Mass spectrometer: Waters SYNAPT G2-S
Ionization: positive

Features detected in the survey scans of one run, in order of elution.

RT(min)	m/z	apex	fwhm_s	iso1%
6.79	112.967	3.7e2	17	-
6.79	437.234	3.4e2	13	-
6.79	117.959	3.4e2	15	-
6.79	221.138	2.7e2	17	-
6.81	469.778	2.5e3	8	46
6.81	467.301	7.0e2	6	-
6.81	130.008	6.2e2	104	-
6.81	710.076	6.0e2	5	-
6.81	788.637	5.5e2	5	133
6.81	674.885	4.1e2	6	-
6.81	111.968	3.9e2	50	-
6.83	472.287	1.6e3	4	-
6.83	715.407	1.3e3	4	-
6.83	489.313	1.3e3	3	-
6.83	499.783	7.7e2	7	-
6.83	236.939	6.0e2	98	-
6.84	714.876	1.7e3	4	-
6.84	893.467	1.3e3	4	-
6.84	714.772	1.2e3	4	-
6.84	714.574	1.1e3	4	-
6.84	965.549	9.9e2	4	-
6.84	112.956	7.4e2	34	-
7.21	1180.458	2.4e3	7	-
7.23	1169.055	2.4e3	18	-
7.25	936.615	2.6e3	11	-
7.25	1168.577	2.6e3	15	-
7.25	986.120	2.3e3	4	-
7.25	982.750	2.1e3	9	-
7.25	1180.723	2.1e3	5	-
7.27	982.383	2.4e3	21	-
7.27	1098.955	2.2e3	20	-
7.27	1170.716	2.0e3	12	-
7.27	1037.905	1.8e3	9	-
7.28	1102.134	2.3e3	8	-
7.28	1168.107	2.2e3	14	-
7.28	1036.629	1.7e3	13	-
7.30	1168.084	2.5e3	25	-
7.30	936.562	2.3e3	10	-
7.30	1169.761	2.3e3	18	-
7.30	983.594	2.2e3	22	-
7.30	1170.285	2.0e3	5	-
7.32	936.467	2.2e3	26	-
7.32	1098.482	2.0e3	9	-
7.32	1166.211	1.7e3	19	-
7.33	1170.831	2.4e3	14	-
7.33	1039.003	2.2e3	9	93
7.33	1166.525	2.1e3	8	-
7.35	1101.831	2.2e3	17	-
7.35	1170.588	2.1e3	16	-
7.35	934.710	2.1e3	17	-
7.35	1099.681	1.8e3	8	-
7.38	1097.601	2.3e3	15	-
7.38	1169.956	2.3e3	14	82
7.38	934.812	2.0e3	19	-
7.38	1169.832	1.7e3	11	-
7.38	1037.962	1.7e3	22	-
7.38	1101.177	1.6e3	8	-
7.38	935.066	1.6e3	17	-
7.40	1099.649	2.2e3	34	-
7.40	935.914	2.2e3	17	-
7.40	1101.844	1.8e3	25	-
7.40	1181.663	1.6e3	14	-
7.40	1099.085	1.5e3	13	-
7.41	1101.789	1.7e3	26	-
7.41	984.423	1.6e3	24	-
7.41	1099.125	1.5e3	5	-
7.41	1168.503	1.5e3	13	-
7.41	1098.373	1.3e3	16	-
7.43	1169.710	1.9e3	14	-
7.43	935.817	1.8e3	15	-
7.43	1036.682	1.8e3	25	-
7.43	1181.975	1.6e3	13	-
7.43	1098.658	1.5e3	6	-
7.43	1167.388	1.5e3	12	-
7.45	1100.317	2.3e3	8	80
7.45	1112.081	2.2e3	24	-
7.45	1040.688	2.0e3	9	-
7.45	1038.129	1.9e3	21	-
7.45	1036.792	1.6e3	13	-
7.45	1100.921	1.6e3	6	-
7.45	1098.249	1.4e3	11	-
7.45	983.071	1.3e3	10	-
7.45	1111.492	1.2e3	11	-
7.46	1169.110	2.0e3	7	-
7.46	1101.079	2.0e3	12	-
7.46	1097.848	1.9e3	12	87
7.46	995.337	1.9e3	25	-
7.46	995.548	1.3e3	18	-
7.46	1039.658	1.3e3	11	-
7.48	1099.196	2.3e3	21	-
7.48	984.832	2.0e3	22	-
7.48	1098.786	1.5e3	21	-
7.50	1038.507	2.2e3	7	-
7.50	983.973	1.8e3	7	-
7.50	1169.154	1.8e3	27	-
7.50	933.218	1.6e3	9	-
7.50	936.570	1.5e3	10	-
7.50	1167.704	1.5e3	16	116
7.53	1166.459	1.6e3	14	-
7.53	1040.466	1.6e3	29	-
7.53	1038.424	1.5e3	7	-
7.53	1168.230	1.5e3	10	-
7.53	983.218	1.3e3	10	-
7.54	983.642	2.2e3	10	-
7.54	1101.556	2.0e3	28	-
7.54	1101.079	2.0e3	12	-
7.54	1169.248	1.7e3	16	-
7.54	1037.685	1.6e3	15	-
7.54	1098.074	1.5e3	9	-
7.54	1099.134	1.5e3	13	-
7.56	1100.374	2.6e3	30	83
7.56	1111.315	1.7e3	10	-
7.56	1097.722	1.7e3	23	-
7.56	935.517	1.7e3	26	-
7.56	995.495	1.7e3	12	-
7.56	934.912	1.5e3	21	-
7.56	190.933	1.5e3	69	-
7.56	1168.405	1.5e3	11	-
7.56	1050.854	1.5e3	21	-
7.56	934.664	1.4e3	11	-
7.56	935.266	1.3e3	6	-
7.56	1097.680	1.1e3	23	-
7.58	1099.548	2.4e3	22	-
7.58	983.854	2.3e3	10	-
7.58	1099.490	2.2e3	19	-
7.58	1101.726	2.1e3	32	-
7.58	1169.334	2.0e3	29	-
7.58	985.550	1.8e3	12	-
7.58	1181.958	1.6e3	20	-
7.58	1169.644	1.3e3	24	-
7.58	984.389	1.3e3	20	-
7.59	1100.194	2.3e3	15	-
7.59	995.439	1.5e3	11	-
7.59	475.325	1.5e3	199	-
7.59	1050.798	1.5e3	22	-
7.59	1100.631	1.4e3	8	-
7.59	982.331	1.3e3	10	-
7.59	1181.519	1.3e3	14	-
7.59	936.368	1.2e3	19	-
7.59	1102.018	1.1e3	4	-
7.59	985.450	1.0e3	7	-
7.59	1111.497	1.0e3	10	-
7.61	1168.594	1.5e3	12	-
7.61	1112.669	1.2e3	18	-
7.63	984.287	1.7e3	15	-
7.63	1036.747	1.6e3	15	-
7.63	1099.527	1.6e3	6	-
7.63	1101.262	1.5e3	16	-
7.63	1098.422	1.5e3	9	-
7.63	982.068	1.4e3	8	-
7.63	1039.126	1.4e3	12	-
7.63	983.276	1.3e3	10	-
7.63	1112.062	1.0e3	11	-
7.65	1100.780	2.5e3	25	-
7.65	1100.664	2.3e3	25	-
7.65	1038.795	1.6e3	21	-
7.65	1168.832	1.6e3	30	-
7.65	935.470	1.5e3	14	-
7.65	1039.007	1.5e3	9	-
7.65	1049.469	1.1e3	6	-
7.65	1036.629	1.0e3	7	-
7.67	1112.322	1.7e3	27	-
7.67	1097.735	1.5e3	16	-
7.67	1099.791	1.3e3	19	-
7.67	191.940	1.1e3	65	-
7.69	208.944	1.7e3	77	-
7.69	1112.149	1.4e3	7	110
7.69	1099.587	1.4e3	9	-
7.69	1180.770	1.3e3	6	-
7.69	1040.072	1.3e3	18	-
7.69	1098.193	1.3e3	15	-
7.69	1170.589	1.2e3	14	-
7.71	1039.626	2.1e3	15	-
7.71	1170.189	1.4e3	12	-
7.71	1168.576	1.4e3	23	-
7.71	1169.180	1.2e3	11	-
7.71	1182.088	1.2e3	6	-
7.71	935.420	1.1e3	8	-
7.71	1039.951	9.8e2	5	-
7.72	140.068	1.8e3	78	-
7.72	984.948	1.5e3	25	91
7.72	1050.693	1.4e3	28	-
7.72	1166.146	1.4e3	8	-
7.72	1100.300	1.2e3	12	-
7.72	120.024	1.2e3	50	-
7.72	1180.586	1.2e3	20	-
7.72	983.443	1.0e3	8	-
7.74	1039.568	2.0e3	19	-
7.74	1170.016	1.3e3	15	-
7.74	1170.771	1.2e3	7	-
7.74	995.499	1.1e3	13	-
7.74	1098.356	9.4e2	13	-
7.76	935.561	1.6e3	12	-
7.76	1101.541	1.6e3	14	-
7.76	1099.712	1.6e3	24	-
7.76	227.175	1.3e3	122	-
7.76	995.295	1.0e3	12	-
7.77	1100.499	2.6e3	7	-
7.77	985.126	1.4e3	10	-
7.77	1168.210	1.4e3	21	-
